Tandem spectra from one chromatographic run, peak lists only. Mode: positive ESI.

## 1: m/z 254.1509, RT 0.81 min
254.149:999 195.114:604 166.086:567 207.118:157 120.077:135 167.119:132 148.115:128 196.116:125 227.217:122 212.138:113

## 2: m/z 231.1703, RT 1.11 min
231.172:999 190.123:123 185.178:119 184.164:116 163.061:109 187.065:106 228.020:106 84.080:102 186.176:102 116.077:89

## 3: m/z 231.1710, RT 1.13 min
185.166:999 183.982:768 212.063:672 133.106:634 86.095:615 87.095:595 121.007:595 123.119:595 132.098:557 110.068:500

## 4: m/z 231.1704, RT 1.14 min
231.171:999 132.103:419 157.099:177 185.162:177 129.100:169 212.097:141 219.125:109 175.115:105 168.981:93 189.089:93

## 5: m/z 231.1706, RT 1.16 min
231.171:999 116.068:125 132.104:100 185.167:78 151.119:76 209.070:73 167.950:71 195.138:68 163.065:64 204.160:64

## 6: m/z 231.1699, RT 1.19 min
231.172:999 229.157:100 192.094:87 184.121:85 200.132:85 185.167:82 180.071:80 210.145:80 113.961:74 164.023:72

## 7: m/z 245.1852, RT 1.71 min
245.187:999 86.096:720 199.185:115 182.155:55 213.114:49 87.098:43 84.078:37 191.121:37 201.117:37 204.128:37

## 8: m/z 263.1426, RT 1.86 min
263.145:999 104.050:371 110.072:226 261.123:171 105.058:161 215.136:161 132.099:156 166.114:156 247.258:146 246.138:135

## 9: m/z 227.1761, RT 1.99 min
227.176:999 96.078:144 157.061:113 181.072:89 94.066:86 158.008:82 183.054:58

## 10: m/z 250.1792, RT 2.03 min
250.182:999 232.170:142 86.095:135 221.033:132 226.070:132 159.069:125 216.122:118 115.085:111 221.131:94 162.003:90

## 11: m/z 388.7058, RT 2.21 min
344.185:999 129.066:614 344.684:597 272.171:568 364.036:350 283.085:333 173.127:321 120.084:316 221.090:299 281.106:264

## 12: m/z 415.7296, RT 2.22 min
400.230:999 330.677:837 143.119:696 331.180:317 233.129:272 171.113:251 261.120:200 401.235:184 231.172:124 136.078:115

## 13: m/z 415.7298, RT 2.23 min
330.678:999 400.229:463 331.175:211 143.117:202 233.127:198 261.122:162 171.110:161 175.121:78 215.138:68 136.077:64

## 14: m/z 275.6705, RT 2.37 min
239.150:999 136.075:461 159.086:223 220.137:203 256.094:198 268.802:193 116.064:183 253.169:183 171.071:177 128.066:167

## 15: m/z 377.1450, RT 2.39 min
377.148:999 243.090:591 172.087:230 216.077:219 86.097:204 229.162:204 185.048:160 328.668:142 84.077:135 375.162:128

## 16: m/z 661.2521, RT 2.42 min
230.116:999 86.095:297 173.131:239 259.098:189 129.066:181 231.114:174 310.129:162 430.155:162 222.124:150 131.052:143

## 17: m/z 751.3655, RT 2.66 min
751.364:999 197.129:410 263.140:382 261.123:353 169.138:339 136.075:328 489.231:321 749.463:243 326.166:232 233.125:203

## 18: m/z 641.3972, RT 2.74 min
641.395:999 89.059:472 211.116:448 133.062:381 240.138:337 129.102:264 570.336:250 86.096:246 159.095:246 181.067:246

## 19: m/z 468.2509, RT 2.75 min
468.253:999 344.176:691 285.159:244 211.124:192 345.170:157 212.129:141 343.166:122 466.232:113 156.079:109 466.293:107

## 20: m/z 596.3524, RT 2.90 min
344.170:999 345.179:820 593.332:789 343.164:779 211.122:408 594.334:316 285.160:308 470.266:201 346.182:200 225.137:158

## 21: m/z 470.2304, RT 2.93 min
345.146:999 346.151:333 285.126:150 317.144:110 470.234:104 225.102:97 284.129:92 267.106:73 239.127:67 213.101:64

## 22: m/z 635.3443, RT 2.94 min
387.191:999 589.306:325 358.153:300 388.199:290 591.315:260 466.243:230 359.161:220 346.187:200 299.139:193 333.186:191

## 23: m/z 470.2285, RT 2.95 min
345.144:999 346.148:212 470.228:190 347.152:50 317.149:46 287.137:45 285.122:44 138.057:40 468.314:37 180.102:35

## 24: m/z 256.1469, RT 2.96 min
167.086:999 165.068:245 152.058:235 145.067:159 166.079:127 162.112:106 231.135:103 168.068:95 201.093:78 148.089:77

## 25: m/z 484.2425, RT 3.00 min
359.160:999 482.228:267 360.162:221 358.153:176 197.108:160 330.155:141 271.143:112 299.140:107 484.242:99 331.161:90

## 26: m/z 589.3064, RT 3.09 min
346.192:999 589.305:952 464.221:817 465.224:639 333.183:616 466.236:501 406.213:449 299.140:432 347.197:324 344.174:286

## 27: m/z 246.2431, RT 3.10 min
246.244:999 93.067:136 181.019:107 215.109:95 227.140:95 228.231:86 141.070:78 229.813:49

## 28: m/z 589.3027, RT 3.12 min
589.305:999 464.219:473 465.225:433 466.232:337 346.192:286 333.182:184 299.139:152 406.210:146 348.204:93 467.239:81

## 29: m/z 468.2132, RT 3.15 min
468.215:999 131.085:296 271.106:276 130.063:246 184.101:236 212.091:226 299.139:221 380.164:221 245.104:211 325.118:191

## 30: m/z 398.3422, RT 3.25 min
398.345:999 396.321:101 241.023:82 193.105:75 319.021:72 215.813:70 357.104:60 125.090:58 109.063:55 175.139:55

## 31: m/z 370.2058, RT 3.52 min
370.206:999 310.186:186 324.199:111 355.263:96 132.011:66 325.205:31 192.032:27 311.189:23 264.179:19 116.068:18

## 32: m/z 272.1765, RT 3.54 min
85.031:999 244.153:746 170.131:586 258.172:573 205.132:506 109.100:493 226.073:493 257.139:453 231.136:426 237.152:426

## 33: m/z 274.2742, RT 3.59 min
274.278:999 256.260:175 106.084:122 237.113:111 88.039:99 120.980:95 173.072:95 120.088:88 239.162:84 229.191:80

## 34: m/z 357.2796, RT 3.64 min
357.280:999 161.131:160 121.100:130 176.149:101 275.204:98 243.214:92 221.153:89 321.261:87 189.160:79 105.067:75

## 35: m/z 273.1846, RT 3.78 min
254.249:999 85.026:559 162.113:506 255.250:457 224.236:360 245.150:320 273.183:284 217.123:218 194.122:200 262.124:178

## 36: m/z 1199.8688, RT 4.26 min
415.283:999 416.287:272 807.577:259 433.294:174 808.582:103 413.267:80 434.295:44 417.292:34 809.585:27 414.270:19

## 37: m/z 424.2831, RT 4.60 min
424.283:999 252.268:439 270.281:217 406.272:171 253.274:98 350.246:87 271.283:66 142.027:46 381.235:23 155.014:17

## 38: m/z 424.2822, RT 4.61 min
424.283:999 252.270:235 270.279:212 406.271:107 253.272:69 155.007:39 271.281:38 381.244:36 283.264:32 198.049:22

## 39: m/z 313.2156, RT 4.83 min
313.216:999 217.122:339 160.052:222 231.136:200 183.080:146 257.155:146 219.120:136 95.088:133 298.314:133 193.120:127

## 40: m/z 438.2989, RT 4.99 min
438.299:999 266.285:826 284.296:419 420.289:173 155.007:163 365.263:101 364.256:96 281.253:77 256.042:70 267.288:60

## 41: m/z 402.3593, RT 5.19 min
402.359:999 283.264:916 284.268:150 285.269:12 400.343:10

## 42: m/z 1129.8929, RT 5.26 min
359.294:999 360.297:230 341.281:111 135.115:94 149.130:90 323.275:77 249.184:75 163.147:72 195.136:60 753.596:59

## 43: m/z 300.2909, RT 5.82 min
300.290:999 283.265:378 282.279:294 284.268:122 252.942:108 247.172:101 260.126:101 239.235:98 204.872:91 282.339:91

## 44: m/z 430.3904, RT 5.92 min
311.296:999 430.390:919 312.299:112 121.112:13 191.110:11 312.243:10

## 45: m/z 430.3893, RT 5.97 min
311.295:999 430.390:713 312.298:186 428.374:70 85.027:51 81.067:25 313.299:17 95.083:16

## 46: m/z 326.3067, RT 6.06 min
326.306:999 309.281:257 81.071:121 121.102:68 308.294:68 265.246:66 247.245:46 261.892:45 171.062:38 84.937:37

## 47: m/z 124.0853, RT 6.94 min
124.086:999 88.999:128 84.042:79 93.953:79

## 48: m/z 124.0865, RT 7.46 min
124.085:999 106.015:65

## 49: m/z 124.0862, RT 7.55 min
124.085:999 83.060:50

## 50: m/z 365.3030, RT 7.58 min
317.264:999 229.070:932

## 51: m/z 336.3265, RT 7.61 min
336.327:999 81.070:70 123.119:70 155.131:70 97.100:67 137.101:60 84.045:57 276.282:47 334.175:40

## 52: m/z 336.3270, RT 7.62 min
336.328:999 212.233:130 152.104:125 109.107:101 255.077:101 95.086:92 101.090:87 280.262:77

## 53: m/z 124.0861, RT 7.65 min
124.089:999 96.036:33

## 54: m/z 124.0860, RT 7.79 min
124.086:999 107.059:56

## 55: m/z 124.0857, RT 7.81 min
124.086:999 124.037:125 123.090:90 124.456:55 123.689:35

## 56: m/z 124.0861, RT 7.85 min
124.087:999 82.935:96

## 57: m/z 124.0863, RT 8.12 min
124.086:999 117.960:51

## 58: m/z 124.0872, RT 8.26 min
124.086:999 83.057:40

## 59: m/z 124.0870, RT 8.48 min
124.088:999 83.061:94 107.054:36 84.045:31

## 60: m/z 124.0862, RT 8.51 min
124.085:999 95.088:39

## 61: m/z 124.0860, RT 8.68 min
124.088:999 95.051:38

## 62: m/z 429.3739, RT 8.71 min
429.377:999 165.092:650 163.111:189 177.089:137 219.141:137 303.230:116 205.124:106 233.153:103 202.132:86 339.269:85

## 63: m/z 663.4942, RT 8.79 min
663.494:999 576.464:127 577.460:70 660.526:59 435.288:46 334.234:43 421.270:35 645.476:34 128.032:31 559.577:30

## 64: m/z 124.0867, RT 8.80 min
124.088:999 83.060:57 97.076:31 84.034:24

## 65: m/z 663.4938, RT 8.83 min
663.494:999 576.451:102 421.281:87 334.242:61 335.237:61 577.456:57 128.028:39 571.717:32 157.106:32 316.232:29

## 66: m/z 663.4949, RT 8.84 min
663.494:999 576.463:114 421.270:87 128.028:66 334.238:63 645.476:39 422.270:33 266.254:28 101.073:28 313.260:25

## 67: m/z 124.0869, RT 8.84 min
124.087:999 83.058:113

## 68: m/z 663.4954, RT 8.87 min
663.494:999 576.457:101 421.270:35 660.535:31 435.296:28 334.238:27 558.860:22 404.268:22 358.291:21 577.460:21

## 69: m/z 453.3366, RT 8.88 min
187.038:999 453.338:911 188.040:136 205.051:91 143.069:39 349.152:39 451.061:39 111.099:37 196.971:29 206.048:29

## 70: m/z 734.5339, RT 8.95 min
734.535:999 452.278:79 659.505:49 417.252:40 438.298:40 713.979:36 325.220:34 553.304:32 411.711:28 215.996:26

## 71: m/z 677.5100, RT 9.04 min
677.510:999 435.291:190 590.472:110 591.484:67 128.032:56 592.486:49 417.263:36 615.490:32 436.296:29 455.350:24

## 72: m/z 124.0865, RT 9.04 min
124.087:999 83.058:172

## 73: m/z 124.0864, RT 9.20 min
124.087:999 124.037:353 123.089:105 123.956:53

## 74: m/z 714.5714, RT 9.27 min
414.303:999 415.307:240 339.269:102 161.133:100 135.115:86 159.118:83 147.117:79 215.179:69 145.102:69 158.083:65

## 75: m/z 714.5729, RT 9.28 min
414.302:999 415.306:377 339.268:283 76.037:126 147.112:117 321.256:105 119.082:95 711.552:93 171.115:89 215.184:85

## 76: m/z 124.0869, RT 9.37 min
124.087:999 83.060:102

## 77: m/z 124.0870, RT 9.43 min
124.086:999 83.059:86

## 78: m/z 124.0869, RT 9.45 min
124.086:999 83.062:62

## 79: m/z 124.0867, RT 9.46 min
124.086:999 83.055:42

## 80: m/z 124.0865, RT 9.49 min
124.087:999 96.057:19

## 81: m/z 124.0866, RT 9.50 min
124.086:999 83.059:21

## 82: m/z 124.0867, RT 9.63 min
124.087:999 123.091:111 123.966:39

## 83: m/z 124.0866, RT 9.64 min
124.086:999 83.060:101

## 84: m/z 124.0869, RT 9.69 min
124.086:999 123.092:56 123.861:37 124.279:35

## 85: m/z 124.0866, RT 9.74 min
124.087:999 83.061:25

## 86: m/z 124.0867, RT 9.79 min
124.088:999 83.057:33 121.970:26

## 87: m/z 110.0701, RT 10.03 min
97.010:999 106.015:457 88.004:251 98.008:226 110.072:147 78.998:125 107.013:119 100.011:84 83.998:36 75.922:36

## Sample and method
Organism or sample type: Homo sapiens
Acquired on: maXis
Run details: method: reverse phase C18, ESI positive, maXis II; material: feces; clinical group: healthy; extract: methanol-water (1:1)
Data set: twin study
